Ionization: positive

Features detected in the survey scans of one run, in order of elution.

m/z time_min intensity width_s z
548.520 16.05 4.5e1 20 -
546.506 16.05 3.3e1 11 -
555.571 16.05 2.5e1 3 -
547.494 16.05 2.5e1 8 -
520.492 16.05 2.4e1 5 -
661.658 16.05 2.3e1 3 -
407.330 16.05 1.7e1 4 -
599.522 16.05 1.5e1 5 -
142.994 16.05 1.5e1 16 -
758.747 16.05 1.4e1 4 -
624.652 16.06 4.4e1 7 -
603.559 16.06 4.1e1 9 -
617.580 16.06 3.6e1 8 -
672.651 16.06 3.4e1 6 -
496.489 16.06 3.3e1 4 -
601.557 16.06 2.6e1 3 -
586.527 16.06 2.6e1 3 -
661.644 16.06 2.5e1 11 -
597.599 16.06 2.5e1 5 -
641.568 16.06 2.1e1 4 -
514.537 16.06 1.8e1 4 -
528.545 16.06 1.8e1 5 -
533.371 16.06 1.4e1 9 -
709.661 16.06 1.3e1 4 -
495.472 16.06 1.1e1 7 -
646.625 16.07 5.0e1 21 -
526.532 16.07 3.9e1 9 -
609.614 16.07 3.7e1 7 -
619.591 16.07 3.6e1 10 -
572.513 16.07 3.0e1 6 -
688.680 16.07 2.4e1 5 -
399.306 16.07 2.0e1 4 -
371.281 16.07 1.6e1 3 -
662.658 16.08 4.9e1 15 1
674.668 16.08 3.5e1 6 -
573.515 16.08 2.8e1 5 -
612.538 16.08 2.1e1 6 -
683.640 16.08 1.8e1 4 -
756.551 16.08 4.8e1 8 -
553.548 16.08 4.4e1 8 -
623.629 16.08 3.6e1 16 -
647.628 16.08 3.5e1 5 -
511.509 16.08 2.1e1 6 -
507.469 16.08 1.2e1 4 -
562.533 16.09 4.9e1 6 -
782.567 16.09 4.6e1 4 -
595.595 16.09 4.5e1 7 -
638.667 16.09 3.8e1 4 -
534.510 16.09 3.6e1 9 -
549.515 16.09 3.2e1 3 -
718.732 16.09 2.3e1 5 -
357.259 16.09 2.3e1 4 -
486.498 16.09 1.3e1 5 -
517.452 16.09 1.1e1 6 -
644.608 16.10 4.5e1 5 -
141.987 16.10 3.5e1 8 -
512.523 16.10 3.1e1 5 1
445.317 16.10 2.2e1 4 -
380.333 16.10 1.6e1 8 -
492.449 16.10 1.5e1 3 -
607.593 16.11 4.5e1 7 -
605.580 16.11 3.9e1 10 -
690.687 16.11 3.4e1 12 -
672.638 16.11 3.3e1 5 -
589.559 16.11 3.2e1 4 -
533.484 16.11 2.1e1 11 -
719.619 16.11 1.9e1 4 -
750.522 16.11 1.2e1 6 -
579.566 16.12 4.4e1 10 -
611.525 16.12 1.9e1 7 -
341.267 16.12 1.3e1 6 -
593.584 16.13 5.1e1 12 -
678.681 16.13 4.2e1 6 -
509.476 16.13 1.7e1 4 -
124.092 16.13 1.1e1 7 -
652.673 16.13 4.7e1 3 -
524.522 16.13 4.2e1 12 -
140.999 16.13 3.9e1 23 -
786.581 16.13 1.7e1 5 -
335.292 16.13 1.4e1 6 -
472.490 16.13 1.0e1 4 -
396.332 16.13 9.5e0 5 -
522.507 16.14 4.1e1 5 -
628.581 16.14 3.5e1 3 -
633.617 16.14 3.1e1 4 -
572.522 16.14 3.1e1 5 -
757.567 16.14 2.3e1 3 -
497.481 16.14 2.0e1 5 -
701.695 16.14 1.7e1 4 -
722.749 16.14 1.6e1 6 -
795.557 16.14 1.2e1 4 -
692.698 16.15 3.7e1 5 -
600.552 16.15 3.2e1 10 -
656.631 16.15 3.0e1 8 -
586.542 16.15 2.8e1 8 -
625.658 16.15 2.4e1 4 -
511.503 16.15 2.3e1 4 -
714.474 16.15 2.2e1 6 -
665.434 16.15 2.0e1 3 -
720.732 16.15 1.8e1 5 -
